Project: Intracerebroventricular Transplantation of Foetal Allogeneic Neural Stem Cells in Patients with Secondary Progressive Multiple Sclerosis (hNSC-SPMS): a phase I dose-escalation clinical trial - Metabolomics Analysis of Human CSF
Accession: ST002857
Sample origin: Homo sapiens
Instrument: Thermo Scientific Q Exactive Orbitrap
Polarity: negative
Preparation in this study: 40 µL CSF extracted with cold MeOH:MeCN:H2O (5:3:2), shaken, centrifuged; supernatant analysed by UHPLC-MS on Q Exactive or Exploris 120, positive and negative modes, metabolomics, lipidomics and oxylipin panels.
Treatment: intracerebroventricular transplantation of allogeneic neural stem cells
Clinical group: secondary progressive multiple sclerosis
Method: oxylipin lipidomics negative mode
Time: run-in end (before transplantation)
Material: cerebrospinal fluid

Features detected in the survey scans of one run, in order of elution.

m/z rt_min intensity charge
637.837 0.59 9.7e4 -
734.829 0.59 8.9e4 -
526.866 0.59 8.2e4 -
507.876 0.59 7.4e4 -
290.971 0.59 7.2e4 -
196.971 0.59 6.9e4 -
464.878 0.59 6.0e4 -
358.959 0.59 6.0e4 -
773.811 0.59 5.9e4 -
439.888 0.59 5.8e4 -
662.842 0.59 5.7e4 -
426.946 0.59 5.7e4 -
398.887 0.59 5.3e4 -
533.864 0.59 5.2e4 -
390.902 0.59 5.0e4 -
581.141 0.60 2.0e5 -
768.900 0.60 1.8e5 -
485.036 0.60 1.7e5 -
581.029 0.60 9.2e4 -
224.032 0.60 8.8e4 -
445.054 0.60 8.8e4 -
649.017 0.60 8.6e4 -
513.041 0.60 8.4e4 -
601.851 0.60 8.2e4 -
304.948 0.60 7.4e4 -
630.909 0.60 6.8e4 -
465.876 0.60 6.6e4 -
562.921 0.60 6.4e4 -
281.073 0.60 4.7e4 -
378.918 0.61 2.6e5 -
582.880 0.61 2.5e5 -
718.855 0.61 2.3e5 -
242.943 0.61 2.1e5 -
793.362 0.61 2.0e5 -
786.842 0.61 1.7e5 -
553.023 0.61 1.6e5 -
145.097 0.61 1.6e5 -
621.011 0.61 1.6e5 -
349.061 0.61 1.5e5 -
756.986 0.61 1.3e5 -
371.901 0.61 9.0e4 -
390.891 0.61 8.7e4 -
784.992 0.61 7.2e4 -
222.049 0.61 6.9e4 -
380.006 0.61 6.2e4 -
310.931 0.61 2.1e5 -
624.862 0.61 1.5e5 -
692.849 0.61 1.5e5 -
420.899 0.62 2.7e5 -
726.653 0.62 2.3e5 -
186.929 0.62 2.1e5 -
350.945 0.62 1.8e5 -
236.856 0.63 2.8e5 -
334.852 0.63 2.6e5 -
244.888 0.63 2.5e5 -
332.855 0.63 2.3e5 -
724.656 0.63 2.2e5 -
664.701 0.63 2.2e5 -
476.757 0.63 2.8e5 -
704.599 0.63 2.8e5 -
714.628 0.63 2.7e5 -
654.672 0.63 2.4e5 -
176.900 0.63 2.4e5 -
342.914 0.63 2.2e5 -
544.745 0.63 2.2e5 -
282.958 0.63 2.1e5 -
292.853 0.63 2.0e5 -
774.583 0.63 1.9e5 -
302.847 0.63 1.5e5 -
352.774 0.63 1.4e5 -
350.776 0.63 1.1e5 -
660.662 0.64 2.7e5 -
718.621 0.64 2.6e5 -
644.643 0.64 2.5e5 -
213.049 0.64 2.4e5 -
324.823 0.64 2.3e5 -
208.905 0.64 2.2e5 -
350.811 0.64 2.1e5 -
594.672 0.64 2.1e5 -
764.555 0.64 2.1e5 -
400.872 0.64 2.1e5 -
294.815 0.64 2.1e5 -
164.926 0.64 2.0e5 -
398.875 0.64 2.0e5 -
766.551 0.64 1.8e5 -
606.652 0.64 1.7e5 -
264.927 0.64 1.7e5 -
624.675 0.64 1.7e5 -
604.654 0.64 1.7e5 -
516.789 0.64 1.6e5 -
164.908 0.64 1.6e5 -
574.748 0.64 1.5e5 -
270.980 0.64 1.4e5 -
264.867 0.64 2.7e5 -
120.954 0.64 2.6e5 -
266.864 0.64 2.5e5 -
206.908 0.64 2.4e5 -
388.846 0.64 2.3e5 -
594.625 0.64 2.3e5 -
754.526 0.64 2.3e5 -
274.926 0.64 2.2e5 -
260.963 0.64 2.0e5 -
292.818 0.64 1.9e5 -
536.666 0.64 1.7e5 -
682.632 0.64 1.7e5 -
322.826 0.64 1.5e5 -
652.629 0.64 1.4e5 -
586.641 0.64 1.4e5 -
634.703 0.64 1.2e5 -
326.820 0.64 1.1e5 -
546.694 0.64 1.1e5 -
596.623 0.65 3.0e5 -
526.684 0.65 3.0e5 -
642.601 0.65 2.8e5 -
408.770 0.65 2.5e5 -
700.559 0.65 2.2e5 -
756.523 0.65 2.2e5 -
538.663 0.65 2.1e5 -
478.707 0.65 2.1e5 -
296.801 0.65 1.9e5 -
480.705 0.65 1.8e5 -
468.726 0.65 1.6e5 -
392.840 0.65 1.6e5 -
257.076 0.65 1.4e5 -
504.764 0.65 1.3e5 -
214.970 0.65 1.2e5 -
694.570 0.65 2.9e5 -
252.901 0.65 2.3e5 -
657.559 0.65 2.2e5 -
634.613 0.65 2.0e5 -
254.898 0.65 2.0e5 -
659.556 0.65 1.9e5 -
633.593 0.65 1.7e5 -
598.620 0.65 1.6e5 -
604.615 0.65 1.4e5 -
663.571 0.65 1.4e5 -
654.583 0.65 1.3e5 -
596.582 0.66 2.3e5 -
658.556 0.66 2.3e5 -
644.553 0.66 2.2e5 -
262.976 0.66 2.1e5 -
400.738 0.66 1.9e5 -
226.816 0.66 1.8e5 -
566.603 0.66 1.8e5 -
702.511 0.66 1.7e5 -
352.762 0.66 1.6e5 -
292.807 0.66 2.9e5 -
624.563 0.66 2.8e5 -
492.814 0.66 2.3e5 -
599.599 0.66 2.3e5 -
194.972 0.66 2.2e5 -
254.838 0.66 1.8e5 -
258.833 0.66 1.5e5 -
642.556 0.66 1.4e5 -
312.797 0.66 1.4e5 -
741.481 0.67 2.9e5 -
256.835 0.67 2.8e5 -
518.652 0.67 2.5e5 -
530.631 0.67 2.5e5 -
646.132 0.67 2.3e5 -
112.922 0.67 2.3e5 -
655.540 0.67 2.3e5 1
472.673 0.67 2.2e5 -
380.890 0.67 2.1e5 -
412.718 0.67 2.0e5 -
550.772 0.67 1.9e5 -
306.762 0.67 1.8e5 -
698.473 0.67 1.7e5 -
590.589 0.67 1.7e5 -
630.532 0.67 1.6e5 -
662.528 0.67 1.5e5 -
173.103 0.67 1.4e5 -
651.546 0.68 2.7e5 -
672.515 0.68 2.7e5 -
587.574 0.68 2.6e5 -
629.577 0.68 2.6e5 -
748.492 0.68 2.2e5 -
683.521 0.68 2.1e5 -
398.695 0.68 2.1e5 -
730.563 0.68 1.7e5 -
524.641 0.68 1.5e5 -
654.541 0.68 2.9e5 -
696.476 0.68 2.9e5 -
582.556 0.68 2.8e5 -
652.520 0.68 2.1e5 1
768.436 0.68 1.9e5 -
466.682 0.68 1.9e5 -
592.588 0.68 1.9e5 -
410.721 0.68 1.8e5 -
645.533 0.68 1.7e5 -
582.600 0.68 1.7e5 -
110.898 0.68 1.7e5 -
316.791 0.68 1.6e5 -
705.488 0.69 2.7e5 -
404.686 0.69 2.7e5 -
574.109 0.69 2.7e5 -
612.649 0.69 2.7e5 -
593.564 0.69 2.6e5 -
464.642 0.69 2.5e5 -
670.685 0.69 2.5e5 -
763.446 0.69 2.5e5 -
510.623 0.69 2.4e5 -
629.533 0.69 2.4e5 -
692.528 0.69 2.2e5 -
248.803 0.69 2.1e5 -
672.681 0.69 2.1e5 -
304.765 0.69 2.1e5 -
732.559 0.69 1.9e5 -
575.107 0.69 1.8e5 -
597.581 0.69 1.8e5 -
494.735 0.69 1.8e5 -
752.438 0.69 1.8e5 -
681.525 0.69 1.7e5 -
773.428 0.69 1.7e5 -
640.515 0.69 1.6e5 -
636.566 0.69 1.6e5 -
688.490 0.69 1.6e5 -
624.737 0.69 1.5e5 -
246.806 0.69 2.9e5 -
655.517 0.69 2.8e5 -
627.536 0.69 2.8e5 -
260.979 0.69 2.7e5 -
612.725 0.69 2.7e5 -
514.613 0.69 2.6e5 -
340.737 0.69 2.5e5 -
186.941 0.69 2.4e5 -
598.556 0.69 2.3e5 -
423.074 0.69 2.2e5 -
599.555 0.69 2.2e5 -
634.569 0.69 2.1e5 -
144.954 0.69 2.1e5 -
593.587 0.69 2.0e5 -
185.981 0.69 1.9e5 -
614.722 0.69 1.9e5 -
690.485 0.69 1.8e5 -
244.809 0.69 1.8e5 -
264.781 0.69 1.8e5 -
743.451 0.69 1.7e5 -
392.707 0.69 1.7e5 -
772.430 0.69 1.6e5 -
224.819 0.69 1.4e5 -
334.748 0.69 1.3e5 -
626.672 0.69 1.2e5 -
656.515 0.70 2.8e5 -
108.901 0.70 2.5e5 -
314.794 0.70 2.3e5 -
346.728 0.70 2.2e5 -
156.894 0.70 2.0e5 -
742.452 0.70 2.0e5 -
187.037 0.70 2.0e5 -
672.604 0.70 2.0e5 -
191.055 0.70 2.0e5 -
654.518 0.70 1.7e5 -
750.440 0.70 1.5e5 -
185.993 0.70 2.9e5 -
237.002 0.70 2.8e5 -
144.966 0.70 2.7e5 -
436.776 0.70 2.6e5 -
709.481 0.70 2.4e5 -
194.985 0.70 2.3e5 -
508.758 0.70 2.2e5 -
111.007 0.70 2.1e5 -
744.450 0.70 2.0e5 -
674.600 0.70 1.9e5 -
192.022 0.70 1.9e5 -
552.693 0.70 1.8e5 -
730.640 0.70 1.7e5 -
222.999 0.70 1.6e5 -
600.553 0.70 1.5e5 -
596.559 0.70 1.4e5 -
524.598 0.70 1.3e5 -
126.904 0.71 2.3e5 -
279.039 0.71 2.1e5 -
219.045 0.71 2.1e5 -
775.427 0.71 1.9e5 -
797.417 0.71 1.9e5 -
197.067 0.71 1.6e5 -
728.643 0.71 1.5e5 -
670.608 0.71 1.4e5 -
616.642 0.71 2.4e5 -
160.998 0.71 2.2e5 -
367.105 0.71 1.9e5 -
148.051 0.71 1.8e5 -
501.634 0.71 1.8e5 -
115.039 0.71 1.5e5 -
208.985 0.71 1.5e5 -
267.073 0.71 1.3e5 -
392.841 0.71 1.2e5 -
120.055 0.72 2.4e5 -
150.066 0.72 2.4e5 -
209.066 0.72 2.2e5 -
215.362 0.72 2.1e5 -
412.808 0.72 1.9e5 -
124.050 0.72 1.7e5 -
352.774 0.72 1.5e5 -
277.051 0.72 1.3e5 -
122.035 0.72 1.3e5 -
257.075 0.72 1.3e5 -
354.849 0.72 2.4e5 -
298.887 0.72 2.0e5 -
151.025 0.72 2.0e5 -
356.846 0.72 1.9e5 -
149.044 0.72 1.9e5 -
646.639 0.72 1.7e5 -
180.059 0.72 1.7e5 -
176.900 0.72 1.5e5 -
214.702 0.72 1.5e5 -
586.683 0.72 1.4e5 -
238.931 0.72 1.4e5 -
598.710 0.72 1.2e5 -
123.055 0.72 1.1e5 -
600.707 0.72 1.0e5 -
124.006 0.72 1.0e5 -
100.932 0.73 1.4e5 -
410.732 0.73 1.1e5 -
151.060 0.73 1.1e5 -
197.031 0.73 1.6e5 -
134.035 0.73 1.1e5 -
786.601 0.73 7.5e4 -
468.691 0.74 1.0e5 -
322.932 0.74 8.7e4 -
789.468 0.74 1.7e5 -
787.471 0.74 1.5e5 -
686.494 0.74 1.3e5 -
248.803 0.74 1.2e5 -
685.494 0.74 1.1e5 -
550.772 0.74 1.1e5 -
793.463 0.74 1.1e5 -
115.919 0.74 1.0e5 -
212.020 0.74 9.9e4 -
185.981 0.74 9.9e4 -
754.435 0.74 9.7e4 -
180.066 0.74 9.7e4 -
596.559 0.74 8.6e4 -
354.770 0.74 8.0e4 -
173.104 0.74 7.9e4 -
205.035 0.74 7.8e4 -
788.598 0.74 6.1e4 -
688.490 0.74 5.9e4 -
197.022 0.75 2.3e5 -
241.012 0.75 2.3e5 -
791.466 0.75 1.3e5 -
201.034 0.75 1.3e5 -
166.834 0.75 1.2e5 -
199.019 0.75 9.4e4 -
133.886 0.75 6.3e4 -
570.576 0.75 6.2e4 -
710.480 0.75 6.1e4 -
626.735 0.75 5.7e4 -
170.832 0.76 2.5e5 -
257.819 0.76 2.5e5 -
168.835 0.76 1.7e5 -
172.829 0.76 1.5e5 -
274.989 0.76 1.4e5 -
255.840 0.76 1.3e5 -
267.944 0.76 1.3e5 -
306.762 0.76 9.0e4 -
307.915 0.76 7.3e4 -
255.822 0.76 2.3e5 -
564.781 0.76 1.1e5 -
343.892 0.76 9.8e4 -
207.050 0.76 9.2e4 -
202.997 0.76 9.1e4 -
105.018 0.76 7.0e4 -
183.015 0.77 1.9e5 -
132.899 0.77 1.4e5 -
566.779 0.77 1.1e5 -
180.859 0.77 1.0e5 -
719.150 0.77 7.0e4 -
244.809 0.77 6.6e4 -
177.859 0.77 5.8e4 -
118.898 0.77 5.5e4 -
135.894 0.77 2.9e5 -
154.868 0.77 2.4e5 -
117.927 0.77 2.1e5 -
264.781 0.77 1.6e5 -
156.865 0.77 1.5e5 -
137.891 0.77 9.2e4 -
124.014 0.77 5.9e4 -
721.148 0.77 5.7e4 -
223.918 0.77 5.2e4 -
250.947 0.77 5.2e4 -
308.760 0.77 4.4e4 -
195.050 0.78 2.6e5 -
167.833 0.78 2.5e5 -
198.097 0.78 2.3e5 -
157.862 0.78 2.2e5 -
196.096 0.78 1.9e5 -
148.863 0.78 1.7e5 -
175.839 0.78 1.7e5 -
200.099 0.78 1.1e5 -
151.873 0.78 1.0e5 -
259.023 0.78 9.0e4 -
346.728 0.78 8.0e4 -
114.933 0.78 6.5e4 -
436.659 0.78 6.1e4 -
612.533 0.78 6.0e4 -
355.892 0.78 5.7e4 -
318.746 0.78 5.3e4 -
581.670 0.78 5.2e4 -
